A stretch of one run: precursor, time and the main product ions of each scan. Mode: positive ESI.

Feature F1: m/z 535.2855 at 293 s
strong (>30%): 535.2856
weak (<5%): 517.3987 421.1698 375.1674 341.1687 279.1966 197.1141 140.0452 107.0608 83.0562

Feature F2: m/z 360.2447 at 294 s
strong (>30%): 360.2444 318.2321
medium (5-30%): 319.2354 301.2050 255.1970 199.1301 173.1133 159.0956 133.0781 107.0587

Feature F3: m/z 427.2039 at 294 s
strong (>30%): 427.2037 367.1801
medium (5-30%): 368.1848 145.0792
weak (<5%): 369.1909 241.1817 239.1629 157.0794 121.0762 119.0595

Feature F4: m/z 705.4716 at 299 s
strong (>30%): 387.2437 341.1996
medium (5-30%): 388.2477 343.2110 342.2031 339.1843
weak (<5%): 389.2496 345.2292

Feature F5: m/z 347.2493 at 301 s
strong (>30%): 189.1460 159.0956 157.0794 147.0955 145.0787 133.0779 121.0760 119.0610 107.0593 105.0433

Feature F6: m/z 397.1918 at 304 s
strong (>30%): 397.1914 337.1675
medium (5-30%): 338.1707
weak (<5%): 355.1815 341.1971 339.1841 327.2216 185.1145 159.0953 105.0446

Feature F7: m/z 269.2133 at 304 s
strong (>30%): 269.2141 213.1474 185.1132 171.0954 159.0960 157.0800 145.0782 143.0628 119.0593 105.0436

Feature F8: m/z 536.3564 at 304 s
strong (>30%): 536.3549 104.0803
medium (5-30%): 132.0786
weak (<5%): 383.1661 347.2494 322.1465 302.1342 133.0806 119.0619 105.0834

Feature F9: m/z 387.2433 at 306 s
strong (>30%): 387.2433 385.2246 327.2165
medium (5-30%): 371.1790 325.2034 277.1312 159.0924 119.0617 109.0755 99.0148

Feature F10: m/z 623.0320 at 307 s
strong (>30%): 623.0311 558.0139 540.0034 477.9853
medium (5-30%): 541.0058 475.9893 455.9828 415.9666 393.9640 331.9442

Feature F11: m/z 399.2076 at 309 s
strong (>30%): 399.2069 397.1913
medium (5-30%): 339.1831 337.1674 115.0615
weak (<5%): 341.1951 340.1857 338.1716 121.0766 105.0448

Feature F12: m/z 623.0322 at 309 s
strong (>30%): 623.0320 540.0048 477.9855
medium (5-30%): 558.0152 475.9904 455.9824 415.9651 413.9703 393.9635 331.9420

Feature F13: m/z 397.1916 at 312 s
strong (>30%): 397.1916
medium (5-30%): 338.1712 337.1675
weak (<5%): 377.1915 355.1816 345.1982 339.1826 293.1750

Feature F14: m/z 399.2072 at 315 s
strong (>30%): 399.2069 337.1678
medium (5-30%): 397.1898 341.1996 339.1814 338.1707 163.0541 135.0566 119.0603 107.0590

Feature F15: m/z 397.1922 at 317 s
strong (>30%): 397.1915 339.1842 337.1647
medium (5-30%): 340.1853 338.1754 327.2184 296.2838 163.0535 159.0962 133.0777

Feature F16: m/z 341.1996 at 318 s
strong (>30%): 341.1984
medium (5-30%): 339.1826 325.2055 159.0976 157.0784 133.0787
weak (<5%): 173.1147 145.0785 105.0419 95.0582

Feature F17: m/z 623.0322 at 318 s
strong (>30%): 623.0320 540.0042 477.9853
medium (5-30%): 558.0160 475.9897 455.9839 415.9663 413.9702 393.9627 331.9444

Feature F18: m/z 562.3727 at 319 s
strong (>30%): 562.3721 104.0802
medium (5-30%): 178.0879 132.0785
weak (<5%): 252.1305 133.0822 105.0837 86.0682

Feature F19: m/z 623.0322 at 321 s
strong (>30%): 623.0316 540.0038 477.9846
medium (5-30%): 558.0160 541.0077 475.9889 455.9823 415.9658 413.9701 393.9638

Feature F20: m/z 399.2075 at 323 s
strong (>30%): 399.2072
medium (5-30%): 339.1839
weak (<5%): 397.1920 341.1930 340.1862 159.0943 147.0945 131.0621 109.0754 105.0432

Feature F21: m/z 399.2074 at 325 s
strong (>30%): 399.2071
medium (5-30%): 339.1826 337.1673
weak (<5%): 397.1944 341.1991 340.1887 338.1689 157.0812 121.0764 107.0605

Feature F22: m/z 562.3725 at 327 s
strong (>30%): 562.3726 104.0804
medium (5-30%): 132.0785
weak (<5%): 252.1302 133.0823 105.0819 86.0675

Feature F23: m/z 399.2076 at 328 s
strong (>30%): 399.2064
medium (5-30%): 339.1861
weak (<5%): 397.1922 341.2005 340.1864 329.2339 199.1315 173.1155 147.0942 105.0410

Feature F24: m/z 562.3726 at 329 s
strong (>30%): 562.3721 104.0802
medium (5-30%): 132.0778
weak (<5%): 178.0900 133.0809 105.0839 93.0409 86.0676

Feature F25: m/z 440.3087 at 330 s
strong (>30%): 440.3112 438.2960 381.1967 376.3121 374.2941 98.9570
medium (5-30%): 377.3135 375.2989 321.1753 173.0020

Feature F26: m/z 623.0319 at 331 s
strong (>30%): 623.0320 540.0038 477.9855
medium (5-30%): 558.0154 475.9897 455.9831 415.9677 413.9708 393.9644 331.9440

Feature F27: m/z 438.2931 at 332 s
strong (>30%): 266.2710
medium (5-30%): 438.2909 420.2828 364.2538 285.2856 284.2828 267.2743 154.9896
weak (<5%): 381.1953 321.1720

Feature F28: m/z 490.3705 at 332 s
strong (>30%): 490.3703 104.0801
medium (5-30%): 178.0883 132.0785
weak (<5%): 445.2634 252.1306 133.0807 105.0837 86.0679

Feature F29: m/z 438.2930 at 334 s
strong (>30%): 381.1946 266.2709 144.0591 104.0802
medium (5-30%): 399.2074 321.1728 284.2827 267.2756 184.0547 162.9260

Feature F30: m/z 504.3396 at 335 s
strong (>30%): 445.2643
medium (5-30%): 504.3400 446.2678 146.9594 104.0804
weak (<5%): 464.3454 447.2718 401.2373 86.0675

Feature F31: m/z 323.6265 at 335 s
strong (>30%): 301.1249 294.1159 271.1130 264.0977 257.0862 255.0968 249.0881 248.1089 243.0879 137.0364

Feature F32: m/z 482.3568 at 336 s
strong (>30%): 482.3567 184.0545 104.0804
medium (5-30%): 185.0570 166.0424 124.9756 105.0838 86.0677

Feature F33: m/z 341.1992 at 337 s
strong (>30%): 341.1993
medium (5-30%): 339.1823 299.2936 282.2676 240.2538 165.0694
weak (<5%): 225.1486 147.0952 145.0778 93.0414

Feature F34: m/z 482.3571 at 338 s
strong (>30%): 482.3570 184.0546 104.0804
medium (5-30%): 124.9756 105.0835 86.0676
weak (<5%): 366.2350 185.0574 166.0424

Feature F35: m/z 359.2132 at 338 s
strong (>30%): 253.1813 197.1148 183.0980 169.0818 159.0962 157.0799 145.0791 133.0777 131.0618 105.0432

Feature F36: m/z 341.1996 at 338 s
strong (>30%): 339.1835
medium (5-30%): 341.1977 240.2534
weak (<5%): 299.2957 282.2682 198.2039 159.0963

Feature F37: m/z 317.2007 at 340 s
strong (>30%): 317.2013 175.0926 161.0756 159.0958 157.0802 145.0788 143.0626 133.0774 131.0617 119.0607

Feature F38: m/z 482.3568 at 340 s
strong (>30%): 482.3576 184.0545 104.0803
medium (5-30%): 185.0590 124.9753 86.0680
weak (<5%): 372.2436 339.1824 166.0420 105.0838

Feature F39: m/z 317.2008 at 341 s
strong (>30%): 317.2009 175.0921 171.0970 161.0751 157.0803 145.0789 143.0627 119.0605 107.0594 105.0436

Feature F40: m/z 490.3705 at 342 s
strong (>30%): 490.3704 104.0803
medium (5-30%): 132.0784
weak (<5%): 133.0825 105.0842 86.0676

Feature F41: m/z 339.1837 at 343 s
strong (>30%): 339.1833
weak (<5%): 225.1125 175.1256 171.1025 153.0301 147.0588 143.0632 135.0934 109.0404 107.0567

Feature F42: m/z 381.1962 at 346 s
strong (>30%): 381.1955 321.1714
medium (5-30%): 322.1743 159.0958 147.0936 145.0795 133.0778 131.0611 119.0610 105.0435

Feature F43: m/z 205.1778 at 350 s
strong (>30%): 121.0764 107.0585 93.0420
medium (5-30%): 149.1107 119.0618 105.0431 95.0568 91.0261 81.0402 79.0245

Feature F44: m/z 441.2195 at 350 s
strong (>30%): 381.1955
medium (5-30%): 382.1994 321.1725
weak (<5%): 441.2222 383.2035 322.1759 135.0928

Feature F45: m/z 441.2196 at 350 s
strong (>30%): 381.1959
medium (5-30%): 382.1996 321.1717
weak (<5%): 441.2190 383.2026 322.1743 147.0948 135.0939

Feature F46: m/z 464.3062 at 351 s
strong (>30%): 310.3005 292.2878
medium (5-30%): 464.3073 446.2957 390.2696 311.3026 293.2916
weak (<5%): 447.2984 391.2782 82.0375

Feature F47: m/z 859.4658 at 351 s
strong (>30%): 441.2198 381.1963
medium (5-30%): 442.2230 382.2010
weak (<5%): 482.3596 443.2276 383.2069 321.1719 184.0567

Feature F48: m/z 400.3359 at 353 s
strong (>30%): 400.3357 84.9994
medium (5-30%): 341.2585 239.2232 144.0786 86.0035
weak (<5%): 342.2638 257.2310 95.0574

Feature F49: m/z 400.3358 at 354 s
strong (>30%): 400.3347 84.9993
medium (5-30%): 341.2596 144.0798
weak (<5%): 342.2616 239.2233 95.0577 86.0035 85.0720

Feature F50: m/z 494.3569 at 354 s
strong (>30%): 494.3567 313.2630 240.0845 184.0544 181.0070 124.9755 104.0805
medium (5-30%): 239.2214 166.0435 86.0680

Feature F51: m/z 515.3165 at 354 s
strong (>30%): 515.3160
medium (5-30%): 457.2633 104.0807
weak (<5%): 513.3426 473.3540 458.2716 146.9593 133.0793 132.0785 86.0672

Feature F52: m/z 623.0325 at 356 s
strong (>30%): 623.0320 540.0035 477.9847
medium (5-30%): 558.0150 541.0062 475.9914 455.9832 415.9666 393.9634 331.9442

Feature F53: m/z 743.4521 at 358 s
strong (>30%): 383.2116
medium (5-30%): 385.2269 384.2154 381.1951 324.1909 323.1879 184.0546
weak (<5%): 387.2443 386.2296 382.1992

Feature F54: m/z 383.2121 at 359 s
strong (>30%): 383.2122 323.1875
medium (5-30%): 324.1922 199.1309 159.0970 135.0941 133.0779 131.0610 119.0600 107.0591

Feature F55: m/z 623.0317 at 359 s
strong (>30%): 623.0319 540.0046 477.9856
medium (5-30%): 558.0148 475.9911 455.9826 415.9667 413.9724 393.9648 331.9444

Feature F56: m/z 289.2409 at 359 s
strong (>30%): 159.0952 149.1105 147.0955 145.0785 133.0777 123.0927 121.0771 119.0615 107.0589 93.0423

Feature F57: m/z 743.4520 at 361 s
strong (>30%): 383.2122
medium (5-30%): 384.2155 324.1916 323.1884
weak (<5%): 385.2206

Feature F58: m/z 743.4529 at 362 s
strong (>30%): 383.2115
medium (5-30%): 741.4004 387.2439 385.2274 384.2150 381.1965 324.1896 323.1887 184.0540
weak (<5%): 437.1912

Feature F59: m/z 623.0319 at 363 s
strong (>30%): 623.0317 540.0037 477.9862
medium (5-30%): 558.0155 541.0051 475.9890 455.9842 415.9649 413.9716 393.9632

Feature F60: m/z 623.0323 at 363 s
strong (>30%): 623.0323 540.0035 477.9864
medium (5-30%): 558.0145 541.0082 475.9905 455.9832 415.9688 413.9708 393.9627

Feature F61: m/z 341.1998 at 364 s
strong (>30%): 341.1989
medium (5-30%): 339.1829 171.0949 169.0816 159.0979 145.9449 139.0514 133.0776 109.0742 95.0564

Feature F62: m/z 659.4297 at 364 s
strong (>30%): 659.4296
medium (5-30%): 657.4154 355.2168 343.2153 341.1989 340.1856 339.1848 327.2201
weak (<5%): 342.2025 325.2038

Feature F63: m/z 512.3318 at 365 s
strong (>30%): 425.2972 327.3158 173.0018 154.9892 106.0234 98.9566 88.0110
medium (5-30%): 185.9981 85.0724 75.0138

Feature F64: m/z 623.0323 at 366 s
strong (>30%): 623.0320 558.0148 540.0043 477.9858
medium (5-30%): 541.0061 475.9896 455.9839 415.9661 413.9701 393.9630

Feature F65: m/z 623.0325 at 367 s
strong (>30%): 623.0323 540.0043 477.9852
medium (5-30%): 558.0149 541.0063 475.9898 455.9832 413.9712 393.9650 331.9437

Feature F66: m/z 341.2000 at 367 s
strong (>30%): 341.1989 225.1109
medium (5-30%): 339.1831 226.1141 211.1330 197.1147 183.0994 173.1117 169.0818 157.0776

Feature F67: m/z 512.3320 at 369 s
strong (>30%): 479.3539 478.3269 324.3183 306.3056 173.0016 154.9899 98.9573 88.0104
medium (5-30%): 327.3142 75.0133

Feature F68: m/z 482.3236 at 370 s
strong (>30%): 482.3225 422.2999 418.3234 358.2995
medium (5-30%): 423.3040 419.3266 388.2759 359.3029 136.0505 104.0802

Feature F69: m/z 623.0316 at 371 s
strong (>30%): 623.0315 558.0147 540.0037
medium (5-30%): 477.9846 475.9901 455.9825 415.9657 413.9685 393.9634 331.9448

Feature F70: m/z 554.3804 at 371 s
strong (>30%): 520.3731 258.0965 240.0846 104.0804
medium (5-30%): 521.3767 259.0995 184.0544 181.0068 124.9756 86.0677

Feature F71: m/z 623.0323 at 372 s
strong (>30%): 623.0324 540.0040 477.9853
medium (5-30%): 558.0147 541.0049 475.9899 455.9830 413.9717 393.9633 331.9450

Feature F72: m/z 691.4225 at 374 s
strong (>30%): 614.3901 613.3901 595.3796 567.3834
medium (5-30%): 673.4043 549.3644 373.2217 139.0904 135.0938 109.0742

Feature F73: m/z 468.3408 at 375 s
strong (>30%): 425.2990 327.3154 294.3037 173.0020 154.9885 98.9567
medium (5-30%): 312.3125 295.3071 142.0040 85.0722

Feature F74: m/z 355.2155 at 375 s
strong (>30%): 355.2149
medium (5-30%): 353.2016
weak (<5%): 353.2841 243.0792 185.1117 143.0634 131.0620 119.0587 107.0593 105.0429

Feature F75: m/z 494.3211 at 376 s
strong (>30%): 353.2967
medium (5-30%): 448.2849 355.3043 354.3008 322.2988 143.0484 124.0180
weak (<5%): 449.2892 323.3065 169.9757

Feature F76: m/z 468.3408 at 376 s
strong (>30%): 294.3041
medium (5-30%): 466.3251 448.3144 392.2850 313.3197 312.3153 295.3075 154.9893
weak (<5%): 465.2364 98.9570

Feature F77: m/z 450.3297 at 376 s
strong (>30%): 432.3181
medium (5-30%): 434.3301 433.3217 377.2942 376.2904 182.0388 164.0266 126.0072
weak (<5%): 280.2886 165.0102

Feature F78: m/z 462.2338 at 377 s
strong (>30%): 294.3042
medium (5-30%): 462.2340 392.2859 312.3157 295.3068
weak (<5%): 448.3130 154.9892

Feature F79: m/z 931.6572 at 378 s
strong (>30%): 466.3248
medium (5-30%): 467.3282 448.3137 312.3152 294.3038
weak (<5%): 468.3329 449.3161 392.2863 313.3198 295.3072

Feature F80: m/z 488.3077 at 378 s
strong (>30%): 445.2640 176.9730
medium (5-30%): 488.3070 479.2402 461.2304 447.2739 446.2667 427.2518 294.3022 194.9853

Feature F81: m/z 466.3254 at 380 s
strong (>30%): 294.3043
medium (5-30%): 466.3257 448.3141 392.2867 313.3188 312.3156 295.3081 154.9893
weak (<5%): 464.2336 296.3119

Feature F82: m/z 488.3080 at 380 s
strong (>30%): 446.2682 445.2659 176.9737
medium (5-30%): 463.2429 448.2838 447.2758 284.1646 194.9848 145.9810 104.0821

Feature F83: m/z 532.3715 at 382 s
strong (>30%): 473.2963
medium (5-30%): 532.3715 474.2996 146.9599 104.0804
weak (<5%): 475.3031 471.2811 86.0674

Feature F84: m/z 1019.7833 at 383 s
strong (>30%): 510.3890
medium (5-30%): 1019.7835 532.3716 511.3929 104.0805
weak (<5%): 512.3954 508.3740

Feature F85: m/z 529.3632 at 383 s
strong (>30%): 473.2963
medium (5-30%): 474.2998 104.0803
weak (<5%): 529.3604 499.8246 492.3779 471.2834 146.9598 86.0677

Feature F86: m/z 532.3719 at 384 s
strong (>30%): 473.2964
medium (5-30%): 532.3712 474.2992 146.9595 104.0803 86.0672
weak (<5%): 475.3032 471.2827 105.0840

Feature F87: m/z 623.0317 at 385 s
strong (>30%): 623.0316 540.0036
medium (5-30%): 558.0147 477.9858 475.9892 455.9845 415.9672 413.9717 393.9636 331.9454

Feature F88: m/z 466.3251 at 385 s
strong (>30%): 294.3037
medium (5-30%): 466.3228 464.2367 448.3145 392.2863 313.3221 312.3144 295.3095 154.9888
weak (<5%): 463.2517

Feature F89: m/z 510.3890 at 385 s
strong (>30%): 510.3885 184.0545 104.0803
medium (5-30%): 185.0574 124.9754 105.0835 86.0674
weak (<5%): 508.3723 166.0422

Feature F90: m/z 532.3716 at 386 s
strong (>30%): 473.2963
medium (5-30%): 532.3713 474.2992 146.9597 104.0804
weak (<5%): 475.3020 471.2825 86.0678

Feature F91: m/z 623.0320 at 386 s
strong (>30%): 623.0319 540.0039
medium (5-30%): 558.0153 541.0091 477.9857 475.9901 455.9820 415.9667 413.9712 393.9637

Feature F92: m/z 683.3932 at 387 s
strong (>30%): 683.3934
medium (5-30%): 367.1806
weak (<5%): 666.3830 665.3827 655.3966 639.4050 380.2232 368.1835 340.1890 339.1845

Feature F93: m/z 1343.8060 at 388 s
strong (>30%): 684.3956 683.3941
medium (5-30%): 685.4003

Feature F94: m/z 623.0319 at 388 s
strong (>30%): 623.0319 540.0032
medium (5-30%): 558.0150 541.0097 477.9847 475.9887 455.9827 415.9671 393.9644 323.1881

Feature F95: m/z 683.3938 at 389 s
strong (>30%): 683.3934
medium (5-30%): 368.1848 367.1808 339.1841
weak (<5%): 665.3854 655.4003 639.4047 387.2421 369.1885 340.1879

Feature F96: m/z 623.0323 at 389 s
strong (>30%): 623.0325 540.0040 477.9863
medium (5-30%): 558.0148 541.0054 475.9893 455.9820 415.9660 413.9693 393.9648

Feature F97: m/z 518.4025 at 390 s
strong (>30%): 518.4029 104.0803
medium (5-30%): 132.0781
weak (<5%): 133.0811 105.0839

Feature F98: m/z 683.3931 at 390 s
strong (>30%): 683.3930
medium (5-30%): 368.1841 367.1802 339.1841
weak (<5%): 665.3840 655.3993 639.4008 369.1895 340.1883

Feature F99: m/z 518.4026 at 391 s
strong (>30%): 518.4022 104.0804
medium (5-30%): 132.0785
weak (<5%): 487.2919 385.2763 355.2436 133.0828 105.0837 99.0637 86.0671

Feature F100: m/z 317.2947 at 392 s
strong (>30%): 161.0755 147.0956 145.0789 133.0773 119.0615 107.0581 93.0267 85.0725 75.0142 71.0545

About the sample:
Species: Sarcophyton glaucum
Acquired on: maXis
Study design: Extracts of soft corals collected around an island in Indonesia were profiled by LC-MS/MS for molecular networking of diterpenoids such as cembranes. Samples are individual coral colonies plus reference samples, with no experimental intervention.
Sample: setting: marine, 5-30 m depth; extract: dichloromethane-methanol (1:1); method: C18 reverse phase, ESI positive, maXis; material: soft coral, dried
Data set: Indonesian Marine Soft Coral in Sabang Island 2020
Keywords: Diterpenoid, Cembrane, Sabang Island
Repository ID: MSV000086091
